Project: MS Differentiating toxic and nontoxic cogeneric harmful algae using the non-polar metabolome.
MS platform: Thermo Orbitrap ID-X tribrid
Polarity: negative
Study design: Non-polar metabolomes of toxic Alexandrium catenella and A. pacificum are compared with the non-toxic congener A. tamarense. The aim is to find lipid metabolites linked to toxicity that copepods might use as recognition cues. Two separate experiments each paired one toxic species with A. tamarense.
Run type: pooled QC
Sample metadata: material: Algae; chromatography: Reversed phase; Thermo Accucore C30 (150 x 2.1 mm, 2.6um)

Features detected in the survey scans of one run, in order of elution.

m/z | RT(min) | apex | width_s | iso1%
219.846 | 0.11 | 1.8e5 | 6 | -
207.837 | 0.12 | 3.5e5 | 7 | -
215.869 | 0.12 | 2.9e5 | 6 | -
217.866 | 0.12 | 2.0e5 | 5 | -
255.823 | 0.12 | 1.6e5 | 16 | -
257.820 | 0.12 | 1.5e5 | 22 | -
205.840 | 0.13 | 3.3e5 | 11 | -
195.811 | 0.13 | 2.6e5 | 9 | -
199.805 | 0.13 | 1.8e5 | 9 | -
339.916 | 0.13 | 1.4e5 | 9 | -
349.944 | 0.13 | 1.2e5 | 5 | -
197.808 | 0.14 | 3.3e5 | 8 | -
212.911 | 0.15 | 1.3e5 | 2 | -
173.926 | 0.18 | 1.7e5 | 16 | -
170.833 | 0.42 | 2.3e5 | 30 | -
212.911 | 0.65 | 1.8e5 | 14 | -
339.916 | 0.67 | 4.6e5 | 2 | -
341.913 | 0.67 | 4.5e5 | 2 | -
219.846 | 0.67 | 3.0e5 | 2 | -
163.897 | 0.67 | 2.5e5 | 14 | -
221.843 | 0.67 | 1.9e5 | 2 | -
257.820 | 0.68 | 7.6e5 | 2 | -
255.823 | 0.68 | 7.6e5 | 2 | -
157.863 | 0.68 | 5.9e5 | 2 | -
165.837 | 0.68 | 4.9e5 | 4 | -
198.808 | 0.68 | 4.7e5 | 2 | -
209.834 | 0.68 | 4.0e5 | 2 | -
154.869 | 0.68 | 4.0e5 | 2 | -
196.812 | 0.68 | 3.6e5 | 2 | -
259.817 | 0.68 | 3.0e5 | 2 | -
231.885 | 0.68 | 2.6e5 | 2 | -
156.866 | 0.68 | 2.6e5 | 2 | -
299.866 | 0.68 | 2.3e5 | 2 | -
239.761 | 0.68 | 2.3e5 | 2 | -
275.825 | 0.68 | 2.2e5 | 2 | -
297.869 | 0.68 | 2.0e5 | 2 | -
273.828 | 0.68 | 2.0e5 | 3 | -
167.834 | 0.68 | 1.8e5 | 3 | -
159.860 | 0.68 | 1.2e5 | 3 | -
158.847 | 0.69 | 3.0e5 | 3 | -
166.833 | 0.69 | 2.1e5 | 3 | -
172.830 | 0.69 | 1.3e5 | 3 | -
345.130 | 0.70 | 8.2e5 | 12 | 16
283.130 | 0.70 | 6.4e5 | 4 | 16
723.503 | 0.70 | 6.3e5 | 3 | 38
330.917 | 0.71 | 5.6e5 | 2 | -
243.099 | 0.71 | 2.5e5 | 12 | -
266.044 | 0.71 | 2.4e5 | 9 | -
939.642 | 0.71 | 1.7e5 | 7 | 54
208.956 | 0.71 | 1.4e5 | 7 | -
585.232 | 0.71 | 1.2e5 | 6 | -
226.966 | 0.72 | 7.9e5 | 9 | -
713.474 | 0.72 | 7.7e5 | 12 | 41
320.889 | 0.72 | 4.7e5 | 3 | -
209.962 | 0.72 | 2.7e5 | 8 | -
258.062 | 0.72 | 2.3e5 | 10 | -
232.998 | 0.72 | 2.0e5 | 9 | -
310.070 | 0.72 | 2.0e5 | 8 | 33
294.039 | 0.72 | 1.7e5 | 7 | -
342.943 | 0.72 | 1.4e5 | 7 | -
294.953 | 0.72 | 1.3e5 | 6 | -
379.908 | 0.73 | 4.5e5 | 7 | -
454.927 | 0.73 | 3.4e5 | 8 | -
310.860 | 0.73 | 2.9e5 | 3 | -
351.075 | 0.73 | 1.7e5 | 7 | -
512.886 | 0.73 | 1.6e5 | 6 | -
400.902 | 0.73 | 1.4e5 | 6 | -
456.925 | 0.73 | 1.4e5 | 7 | -
351.085 | 0.73 | 1.3e5 | 2 | -
290.957 | 0.73 | 1.3e5 | 6 | -
228.964 | 0.73 | 1.3e5 | 6 | -
372.873 | 0.73 | 1.2e5 | 5 | -
330.917 | 0.74 | 7.5e5 | 4 | 26
492.889 | 0.74 | 5.6e5 | 7 | 35
358.850 | 0.74 | 3.8e5 | 6 | -
222.969 | 0.74 | 2.6e5 | 6 | -
398.905 | 0.74 | 2.6e5 | 6 | -
586.810 | 0.74 | 2.3e5 | 5 | 55
360.847 | 0.74 | 2.2e5 | 5 | -
328.917 | 0.74 | 1.4e5 | 5 | -
514.884 | 0.74 | 1.3e5 | 4 | -
448.893 | 0.74 | 1.3e5 | 5 | -
266.925 | 0.75 | 7.7e5 | 7 | -
484.857 | 0.75 | 3.3e5 | 5 | 32
434.869 | 0.75 | 2.8e5 | 6 | 43
238.835 | 0.75 | 2.5e5 | 4 | -
165.940 | 0.75 | 2.4e5 | 6 | -
388.876 | 0.75 | 2.3e5 | 5 | -
390.873 | 0.75 | 2.2e5 | 6 | -
150.947 | 0.75 | 1.9e5 | 6 | -
502.857 | 0.75 | 1.8e5 | 4 | 48
324.883 | 0.75 | 1.7e5 | 6 | -
264.868 | 0.75 | 1.6e5 | 3 | -
424.841 | 0.75 | 1.5e5 | 4 | -
357.853 | 0.75 | 1.4e5 | 6 | -
447.896 | 0.75 | 1.4e5 | 5 | -
184.868 | 0.75 | 1.3e5 | 4 | -
300.831 | 0.75 | 1.3e5 | 4 | -
154.970 | 0.75 | 1.2e5 | 6 | -
279.921 | 0.76 | 8.1e5 | 6 | 25
155.911 | 0.76 | 8.1e5 | 7 | 15
322.886 | 0.76 | 6.1e5 | 6 | -
370.876 | 0.76 | 6.1e5 | 6 | 30
312.857 | 0.76 | 5.3e5 | 6 | 30
257.897 | 0.76 | 5.1e5 | 5 | -
472.831 | 0.76 | 5.0e5 | 5 | 45
248.864 | 0.76 | 5.0e5 | 5 | 17
380.905 | 0.76 | 3.9e5 | 7 | -
215.033 | 0.76 | 3.4e5 | 7 | -
356.852 | 0.76 | 3.1e5 | 6 | -
208.906 | 0.76 | 2.7e5 | 5 | -
269.892 | 0.76 | 2.6e5 | 6 | -
224.812 | 0.76 | 2.3e5 | 3 | -
284.925 | 0.76 | 2.1e5 | 6 | -
462.802 | 0.76 | 2.0e5 | 5 | -
378.847 | 0.76 | 1.9e5 | 4 | -
464.799 | 0.76 | 1.9e5 | 4 | 35
380.844 | 0.76 | 1.9e5 | 4 | -
152.973 | 0.76 | 1.7e5 | 5 | -
426.838 | 0.76 | 1.7e5 | 5 | -
550.848 | 0.76 | 1.7e5 | 5 | -
266.865 | 0.76 | 1.6e5 | 4 | -
302.828 | 0.76 | 1.6e5 | 4 | -
594.842 | 0.76 | 1.6e5 | 5 | -
350.818 | 0.76 | 1.5e5 | 5 | -
274.896 | 0.76 | 1.5e5 | 6 | -
455.928 | 0.76 | 1.4e5 | 7 | -
438.864 | 0.76 | 1.4e5 | 4 | -
475.829 | 0.76 | 1.3e5 | 4 | -
492.829 | 0.76 | 1.3e5 | 4 | -
460.805 | 0.76 | 1.3e5 | 4 | -
382.842 | 0.76 | 1.3e5 | 4 | -
182.870 | 0.76 | 1.3e5 | 4 | -
163.002 | 0.76 | 1.2e5 | 7 | -
490.892 | 0.77 | 7.2e5 | 7 | 43
444.898 | 0.77 | 6.3e5 | 6 | 42
480.863 | 0.77 | 6.2e5 | 6 | 47
332.915 | 0.77 | 4.4e5 | 7 | -
483.861 | 0.77 | 3.8e5 | 5 | -
182.930 | 0.77 | 3.7e5 | 7 | -
206.908 | 0.77 | 3.4e5 | 7 | -
470.834 | 0.77 | 3.2e5 | 5 | 47
558.878 | 0.77 | 2.5e5 | 6 | 53
271.889 | 0.77 | 2.3e5 | 4 | 27
289.949 | 0.77 | 2.2e5 | 6 | -
348.821 | 0.77 | 2.2e5 | 5 | -
212.940 | 0.77 | 2.0e5 | 6 | -
596.839 | 0.77 | 1.9e5 | 5 | 55
408.934 | 0.77 | 1.7e5 | 6 | -
359.850 | 0.77 | 1.7e5 | 4 | -
298.849 | 0.77 | 1.7e5 | 5 | -
326.920 | 0.77 | 1.6e5 | 6 | -
226.809 | 0.77 | 1.6e5 | 4 | -
214.937 | 0.77 | 1.5e5 | 6 | -
288.820 | 0.77 | 1.5e5 | 4 | -
152.944 | 0.77 | 1.4e5 | 6 | -
494.826 | 0.77 | 1.3e5 | 4 | -
346.824 | 0.77 | 1.2e5 | 4 | -
318.889 | 0.77 | 1.2e5 | 4 | -
296.851 | 0.77 | 1.2e5 | 5 | -
340.946 | 0.77 | 5.5e5 | 8 | -
494.886 | 0.77 | 2.0e5 | 6 | -
540.819 | 0.77 | 1.5e5 | 5 | 38
321.889 | 0.77 | 1.4e5 | 6 | -
449.082 | 0.77 | 1.4e5 | 5 | -
173.436 | 0.77 | 1.3e5 | 5 | -
316.891 | 0.77 | 1.3e5 | 5 | -
216.981 | 0.78 | 3.3e5 | 7 | -
326.065 | 0.79 | 2.3e5 | 7 | -
181.017 | 0.79 | 1.4e5 | 7 | -
281.080 | 0.79 | 1.4e5 | 3 | -
296.078 | 0.80 | 6.7e5 | 4 | -
323.090 | 0.80 | 5.6e5 | 5 | -
500.921 | 0.80 | 4.2e5 | 8 | 53
295.096 | 0.80 | 3.7e5 | 3 | -
264.052 | 0.80 | 3.1e5 | 4 | -
321.075 | 0.80 | 2.8e5 | 7 | -
291.101 | 0.80 | 2.7e5 | 3 | -
309.075 | 0.80 | 2.7e5 | 6 | -
279.064 | 0.80 | 2.6e5 | 6 | -
289.085 | 0.80 | 2.3e5 | 2 | -
351.085 | 0.80 | 2.2e5 | 3 | -
291.065 | 0.80 | 2.2e5 | 3 | -
395.111 | 0.80 | 1.8e5 | 2 | -
399.091 | 0.80 | 1.6e5 | 3 | -
161.944 | 0.80 | 1.5e5 | 2 | -
349.106 | 0.81 | 8.3e5 | 5 | -
365.101 | 0.81 | 6.1e5 | 4 | -
335.090 | 0.81 | 5.8e5 | 3 | -
391.116 | 0.81 | 5.5e5 | 5 | -
333.111 | 0.81 | 5.2e5 | 7 | -
337.106 | 0.81 | 4.8e5 | 6 | -
207.837 | 0.81 | 4.8e5 | 7 | -
347.126 | 0.81 | 4.6e5 | 5 | -
353.137 | 0.81 | 3.9e5 | 6 | -
305.080 | 0.81 | 3.8e5 | 6 | -
407.112 | 0.81 | 3.7e5 | 6 | -
367.153 | 0.81 | 3.5e5 | 6 | -
377.101 | 0.81 | 3.4e5 | 7 | -
367.116 | 0.81 | 3.1e5 | 6 | -
